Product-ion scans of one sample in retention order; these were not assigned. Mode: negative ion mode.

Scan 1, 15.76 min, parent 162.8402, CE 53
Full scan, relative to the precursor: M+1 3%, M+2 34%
No.	mz	Abund
1	61.9883	11
2	91.9906	9
3	97.0093	6
4	124.8850	6
5	137.9334	5
6	152.1133	6
7	162.8405	100

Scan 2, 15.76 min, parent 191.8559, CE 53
No.	mz	Abund
1	61.9883	100
2	90.0288	11
3	91.9928	27
4	145.8638	60
5	163.8743	24

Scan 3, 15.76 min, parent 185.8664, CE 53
No.	mz	Abund
1	54.5678	19
2	61.9884	100
3	64.4896	23
4	66.2226	23
5	69.5256	21
6	74.2184	22
7	97.5094	23
8	106.3007	24
9	139.8747	49
10	157.8841	27

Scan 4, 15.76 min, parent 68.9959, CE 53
No.	mz	Abund
1	54.2237	100

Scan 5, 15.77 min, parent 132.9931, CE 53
No.	mz	Abund
1	67.0371	24
2	68.9959	100
3	71.0142	75
4	91.9921	28
5	101.9468	24
6	115.0052	77

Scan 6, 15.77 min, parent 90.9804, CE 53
No.	mz	Abund
1	52.9652	89
2	78.7616	100

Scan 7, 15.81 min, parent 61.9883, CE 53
No.	mz	Abund
1	61.9884	100

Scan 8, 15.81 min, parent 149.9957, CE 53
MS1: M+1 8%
No.	mz	Abund
1	50.6565	65
2	71.0589	64
3	89.0510	68
4	90.6726	75
5	119.5106	79
6	149.9957	100

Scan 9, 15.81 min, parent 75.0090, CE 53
No.	mz	Abund
1	75.0090	100

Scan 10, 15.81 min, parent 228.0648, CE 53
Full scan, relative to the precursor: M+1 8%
No.	mz	Abund
1	60.1391	21
2	62.9901	21
3	78.9596	100
4	91.1673	28
5	91.9898	59
6	134.4895	26
7	194.3383	34

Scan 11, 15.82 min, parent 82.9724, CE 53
No.	mz	Abund
1	54.1897	89
2	71.4663	100

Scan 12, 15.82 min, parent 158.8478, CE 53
No.	mz	Abund
1	63.9605	23
2	91.9906	35
3	102.9901	100
4	130.9852	96
5	158.8482	23

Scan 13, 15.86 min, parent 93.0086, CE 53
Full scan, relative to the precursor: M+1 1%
No.	mz	Abund
1	65.0146	100
2	81.7912	78

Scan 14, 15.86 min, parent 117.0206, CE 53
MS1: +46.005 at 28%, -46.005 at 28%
No.	mz	Abund
1	53.9930	16
2	73.0297	100
3	91.9910	26
4	99.9270	24
5	117.0213	22

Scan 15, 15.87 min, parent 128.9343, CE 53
No.	mz	Abund
1	53.0601	30
2	84.9440	100
3	91.9891	41
4	91.9937	42

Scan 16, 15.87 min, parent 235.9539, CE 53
No.	mz	Abund
1	61.9884	100
2	95.0754	6
3	116.8729	6
4	152.8388	7

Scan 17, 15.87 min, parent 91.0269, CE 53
No.	mz	Abund
1	55.1397	88
2	59.2246	100
3	62.9478	100
4	64.7501	90
5	67.2953	84

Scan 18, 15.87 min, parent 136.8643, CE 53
No.	mz	Abund
1	51.6708	32
2	71.4982	32
3	91.9939	39
4	113.1049	34
5	136.8641	100

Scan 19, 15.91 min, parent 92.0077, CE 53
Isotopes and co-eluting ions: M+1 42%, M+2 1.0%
No.	mz	Abund
1	50.1801	73
2	52.4605	78
3	63.3738	85
4	75.5865	86
5	90.0936	100
6	90.1766	89

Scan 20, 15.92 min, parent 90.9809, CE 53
No.	mz	Abund
1	60.6237	87
2	70.8165	88
3	77.9694	98
4	78.4778	96
5	80.6022	100

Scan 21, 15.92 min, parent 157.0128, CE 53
No.	mz	Abund
1	69.9127	41
2	80.9971	43
3	85.9190	41
4	89.0254	100
5	91.9895	71

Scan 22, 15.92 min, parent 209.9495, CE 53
No.	mz	Abund
1	50.3502	11
2	55.6458	12
3	61.9884	100
4	63.3037	15
5	84.2624	13
6	91.9925	18
7	145.2911	17
8	160.5810	14
9	176.5803	16

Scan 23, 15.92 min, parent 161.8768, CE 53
No.	mz	Abund
1	50.9697	39
2	91.9919	67
3	143.8665	100
4	161.8775	66

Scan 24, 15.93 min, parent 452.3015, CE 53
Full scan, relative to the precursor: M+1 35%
No.	mz	Abund
1	67.8945	72
2	71.0967	71
3	79.9840	82
4	84.0447	100

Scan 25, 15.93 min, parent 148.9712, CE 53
No.	mz	Abund
1	59.8912	51
2	61.9883	100
3	63.9928	83
4	65.0725	47
5	72.8776	57
6	91.9895	69
7	134.0249	69

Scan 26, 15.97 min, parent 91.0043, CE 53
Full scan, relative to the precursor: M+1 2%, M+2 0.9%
No.	mz	Abund
1	54.7772	74
2	59.8801	100
3	60.4241	73
4	78.1544	79
5	89.2734	94

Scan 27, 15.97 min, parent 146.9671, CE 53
No.	mz	Abund
1	61.9884	100

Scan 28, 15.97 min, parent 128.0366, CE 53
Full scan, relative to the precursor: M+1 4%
No.	mz	Abund
1	58.9882	4
2	63.9386	4
3	91.9909	10
4	128.0367	100

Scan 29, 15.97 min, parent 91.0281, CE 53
No.	mz	Abund
1	62.2760	75
2	68.5061	86
3	71.1014	89
4	78.8262	100
5	82.0775	76

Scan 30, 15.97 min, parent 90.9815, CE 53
No.	mz	Abund
1	50.9339	86
2	51.9091	81
3	56.3526	100
4	69.9165	83
5	70.1543	89
6	80.4212	82
7	86.6140	84
8	86.6980	90

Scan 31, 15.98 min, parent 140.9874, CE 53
No.	mz	Abund
1	55.1802	67
2	56.8034	85
3	136.5347	100

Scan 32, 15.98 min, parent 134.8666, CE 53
No.	mz	Abund
1	52.8989	11
2	65.0146	43
3	66.0096	12
4	78.9814	13
5	89.0250	18
6	91.9909	15
7	92.0262	100
8	97.9062	15
9	134.8670	91

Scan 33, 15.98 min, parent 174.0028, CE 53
No.	mz	Abund
1	54.9352	21
2	60.0820	22
3	61.9883	100
4	91.9903	34
5	104.1296	27
6	128.0363	43
7	156.1299	27

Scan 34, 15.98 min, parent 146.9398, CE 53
No.	mz	Abund
1	61.9883	100

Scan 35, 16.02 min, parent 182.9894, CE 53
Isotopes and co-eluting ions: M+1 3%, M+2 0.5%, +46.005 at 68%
No.	mz	Abund
1	68.9959	100
2	112.9872	23

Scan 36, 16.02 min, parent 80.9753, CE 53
No.	mz	Abund
1	50.1047	82
2	57.6587	90
3	58.8239	91
4	67.6996	90
5	75.4202	100

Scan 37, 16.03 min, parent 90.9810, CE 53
No.	mz	Abund
1	61.9527	84
2	72.4513	88
3	88.4565	100

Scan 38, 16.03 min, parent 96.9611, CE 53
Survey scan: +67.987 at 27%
No.	mz	Abund
1	51.0025	2
2	78.9593	23
3	79.9578	38
4	96.9611	100

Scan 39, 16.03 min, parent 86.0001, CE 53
No.	mz	Abund
1	56.5961	23
2	56.6901	22
3	57.3749	21
4	66.2665	26
5	86.0003	100

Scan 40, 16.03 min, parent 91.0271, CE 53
No.	mz	Abund
1	50.1744	71
2	55.5498	79
3	68.9234	85
4	75.0725	95
5	80.5513	87
6	83.4552	92
7	88.7888	100

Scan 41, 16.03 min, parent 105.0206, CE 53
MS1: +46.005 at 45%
No.	mz	Abund
1	59.0138	100
2	59.9827	13
3	70.8797	15
4	91.9925	23

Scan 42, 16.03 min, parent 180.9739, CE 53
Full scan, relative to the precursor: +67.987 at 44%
No.	mz	Abund
1	77.9457	57
2	91.9904	100
3	92.0262	80
4	100.0328	52
5	110.0943	76

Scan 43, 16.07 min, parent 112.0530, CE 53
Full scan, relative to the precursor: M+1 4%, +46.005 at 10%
No.	mz	Abund
1	61.8023	5
2	69.7330	6
3	91.9905	9
4	101.6834	7
5	112.0531	100

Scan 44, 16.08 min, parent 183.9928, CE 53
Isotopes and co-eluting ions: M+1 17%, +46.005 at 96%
No.	mz	Abund
1	57.0236	10
2	60.0211	9
3	68.9959	100
4	69.9994	62
5	112.9873	13
6	113.9905	25

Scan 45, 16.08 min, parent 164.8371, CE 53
No.	mz	Abund
1	78.9594	56
2	91.9906	34
3	96.9612	100
4	164.8377	90

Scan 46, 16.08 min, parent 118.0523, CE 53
No.	mz	Abund
1	72.0092	59
2	74.0251	100
3	91.9889	29
4	118.0526	44

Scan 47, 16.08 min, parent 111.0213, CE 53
No.	mz	Abund
1	56.9388	31
2	72.8860	37
3	78.9596	39
4	111.0214	100

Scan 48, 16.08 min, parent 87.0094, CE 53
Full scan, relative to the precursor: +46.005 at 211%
No.	mz	Abund
1	54.2607	89
2	62.7089	76
3	64.4262	84
4	65.8678	100

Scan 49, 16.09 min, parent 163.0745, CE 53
No.	mz	Abund
1	61.9883	100
2	72.0345	41
3	100.0578	58
4	128.1653	36
5	160.2056	39
6	163.0752	83

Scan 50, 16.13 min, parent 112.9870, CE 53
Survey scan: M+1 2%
No.	mz	Abund
1	68.9959	100
2	91.9916	3
3	112.9870	3

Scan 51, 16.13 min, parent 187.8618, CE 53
No.	mz	Abund
1	51.8984	9
2	61.9883	100
3	80.0536	12
4	91.9910	24
5	141.8699	34

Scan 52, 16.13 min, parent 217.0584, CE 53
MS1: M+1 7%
No.	mz	Abund
1	61.9883	100
2	91.9920	3
3	184.9294	3
4	192.0423	3

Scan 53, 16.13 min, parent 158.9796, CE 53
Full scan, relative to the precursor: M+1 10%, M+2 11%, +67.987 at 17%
No.	mz	Abund
1	94.9363	39
2	102.9901	100
3	126.0453	39
4	130.9849	78
5	150.0420	40

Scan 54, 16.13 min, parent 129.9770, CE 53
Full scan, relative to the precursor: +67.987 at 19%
No.	mz	Abund
1	61.9883	100
2	62.9273	6
3	71.0001	6
4	87.9982	5
5	91.9924	8

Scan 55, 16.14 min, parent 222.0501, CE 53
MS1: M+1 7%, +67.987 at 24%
No.	mz	Abund
1	55.9870	25
2	67.0302	28
3	81.0463	39
4	83.0809	28
5	91.9899	54
6	93.0468	93
7	154.0634	100
8	195.0906	34
9	216.1104	30

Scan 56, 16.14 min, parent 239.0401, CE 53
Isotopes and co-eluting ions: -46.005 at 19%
No.	mz	Abund
1	61.9883	100
2	93.0466	42
3	102.0867	17
4	154.0643	32

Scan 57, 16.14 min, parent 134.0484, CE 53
No.	mz	Abund
1	60.0153	20
2	83.0989	29
3	107.0377	43
4	129.0616	29
5	134.0487	100

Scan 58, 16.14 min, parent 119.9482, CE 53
No.	mz	Abund
1	50.7830	14
2	61.9884	100
3	63.2856	16
4	68.9347	15
5	69.4053	13
6	91.9914	21

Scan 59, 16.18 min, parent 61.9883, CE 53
No.	mz	Abund
1	61.9883	100

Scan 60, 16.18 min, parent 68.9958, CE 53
No.	mz	Abund
1	52.6767	81
2	63.1999	100

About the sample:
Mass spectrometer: Thermo Q Exactive Orbitrap
Run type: pooled QC
Sample: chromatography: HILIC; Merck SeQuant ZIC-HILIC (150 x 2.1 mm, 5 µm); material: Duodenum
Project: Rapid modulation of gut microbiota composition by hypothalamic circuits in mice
